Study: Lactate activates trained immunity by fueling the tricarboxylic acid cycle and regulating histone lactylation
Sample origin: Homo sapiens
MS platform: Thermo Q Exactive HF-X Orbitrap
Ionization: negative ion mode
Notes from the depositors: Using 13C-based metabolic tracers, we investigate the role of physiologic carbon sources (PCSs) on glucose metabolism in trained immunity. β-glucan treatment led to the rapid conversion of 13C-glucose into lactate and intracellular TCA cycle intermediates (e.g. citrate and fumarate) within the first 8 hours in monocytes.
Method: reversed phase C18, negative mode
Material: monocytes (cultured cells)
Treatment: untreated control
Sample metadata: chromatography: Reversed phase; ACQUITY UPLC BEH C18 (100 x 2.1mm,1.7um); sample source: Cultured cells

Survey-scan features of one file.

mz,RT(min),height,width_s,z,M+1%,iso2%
294.910,12.87,7.8e3,4,-,-,-
164.957,12.87,7.2e3,2,-,-,-
380.823,12.87,6.2e3,2,-,-,-
244.888,12.87,5.7e3,5,-,-,-
270.891,12.87,4.6e3,4,-,-,-
271.907,12.87,4.5e3,4,-,-,-
233.067,12.87,4.4e3,5,-,-,-
173.046,12.87,4.2e3,12,-,-,-
175.062,12.87,3.9e3,9,-,-,-
205.036,12.88,5.2e4,9,1,8,-
166.970,12.88,3.1e4,10,-,-,-
163.025,12.88,2.3e4,4,1,7,-
187.098,12.88,1.7e4,17,-,-,-
181.938,12.88,9.9e3,4,-,-,-
151.062,12.88,6.0e3,8,-,-,-
164.890,12.88,4.8e3,3,-,-,-
230.935,12.88,4.2e3,6,-,-,-
226.922,12.88,4.2e3,4,-,-,-
154.919,12.88,4.0e3,5,-,-,-
312.876,12.88,3.9e3,5,-,-,-
326.931,12.88,4.9e3,5,-,-,-
328.870,12.88,4.6e3,5,-,-,-
360.882,12.88,4.6e3,4,-,-,-
176.910,12.88,3.8e3,2,-,-,-
160.893,12.89,1.6e4,3,-,-,-
238.901,12.89,8.5e3,6,-,-,-
208.938,12.89,4.7e3,2,-,-,-
174.954,12.89,4.3e3,3,-,-,-
251.887,12.90,1.0e4,6,-,-,-
258.943,12.90,7.9e3,5,-,-,-
184.890,12.90,7.9e3,9,-,-,-
192.891,12.90,6.7e3,10,-,-,-
189.889,12.90,6.2e3,13,-,-,-
354.925,12.90,6.1e3,5,-,-,-
186.889,12.90,5.3e3,13,-,-,-
162.894,12.90,2.6e4,6,-,-,-
218.950,12.90,2.0e4,6,-,-,-
254.887,12.90,1.7e4,6,-,-,-
286.938,12.90,1.3e4,5,-,-,-
252.886,12.90,1.2e4,7,-,-,-
164.896,12.90,1.0e4,17,-,-,-
187.889,12.90,9.9e3,16,-,-,-
253.887,12.90,7.2e3,6,-,-,-
250.886,12.90,7.0e3,7,-,-,-
216.919,12.90,6.9e3,5,-,-,-
268.942,12.90,5.9e3,8,-,-,-
260.883,12.90,3.9e3,7,-,-,-
159.894,12.91,1.6e4,4,-,-,-
190.889,12.91,1.3e4,16,-,-,-
248.888,12.91,1.1e4,6,-,-,-
188.888,12.91,9.4e3,15,-,-,-
158.894,12.91,9.0e3,17,-,-,-
178.973,12.91,7.3e3,12,-,-,-
154.999,12.91,5.1e3,7,-,-,-
161.046,12.92,3.3e4,4,-,-,-
165.020,12.92,2.8e4,4,1,10,-
156.895,12.92,1.5e4,13,-,-,-
254.927,12.92,1.4e4,7,-,-,-
161.895,12.92,1.0e4,18,-,-,-
232.945,12.92,5.4e3,8,-,-,-
167.979,12.92,5.2e3,8,-,-,-
156.995,12.92,4.1e3,7,-,-,-
173.010,12.92,1.2e4,24,-,-,-
322.914,12.92,8.1e3,6,-,-,-
240.868,12.92,6.1e3,3,-,-,-
168.976,12.93,1.0e4,8,-,-,-
256.889,12.93,6.7e3,6,-,-,-
166.980,12.93,5.7e3,9,-,-,-
208.905,12.93,4.2e3,8,-,-,-
202.946,12.94,3.0e4,3,-,-,-
186.986,12.94,9.7e3,9,-,-,-
164.957,12.95,1.5e4,13,-,-,-
235.872,12.95,1.2e4,23,-,-,-
240.868,12.95,9.4e3,2,-,-,-
185.990,12.95,4.2e3,11,-,-,-
162.894,12.98,2.0e4,3,-,-,-
209.010,12.98,4.2e3,14,-,-,-
243.873,12.99,8.8e3,21,-,-,-
244.870,12.99,6.0e3,18,-,-,-
226.966,12.99,5.3e3,13,-,-,-
246.953,12.99,4.6e3,7,-,-,-
320.828,12.99,4.5e3,15,-,-,-
220.957,13.00,2.3e4,14,-,-,-
203.946,13.00,5.8e3,15,-,-,-
208.935,13.01,2.7e4,4,-,-,-
219.960,13.01,5.9e3,16,-,-,-
304.924,13.01,3.9e3,3,-,-,-
241.871,13.01,1.8e4,23,-,-,-
218.945,13.01,5.7e3,13,-,-,-
383.894,13.03,4.8e3,13,-,-,-
380.895,13.03,3.9e3,7,-,-,-
294.994,13.03,7.7e3,18,-,-,-
278.928,13.03,7.3e3,12,-,-,-
202.946,13.04,5.5e4,14,-,-,-
343.996,13.04,4.4e4,20,-,-,-
306.858,13.04,3.8e4,18,-,-,-
186.974,13.04,1.7e4,18,-,-,-
201.950,13.04,1.5e4,14,-,-,-
200.950,13.04,1.5e4,15,-,-,-
176.950,13.04,1.3e4,15,-,-,-
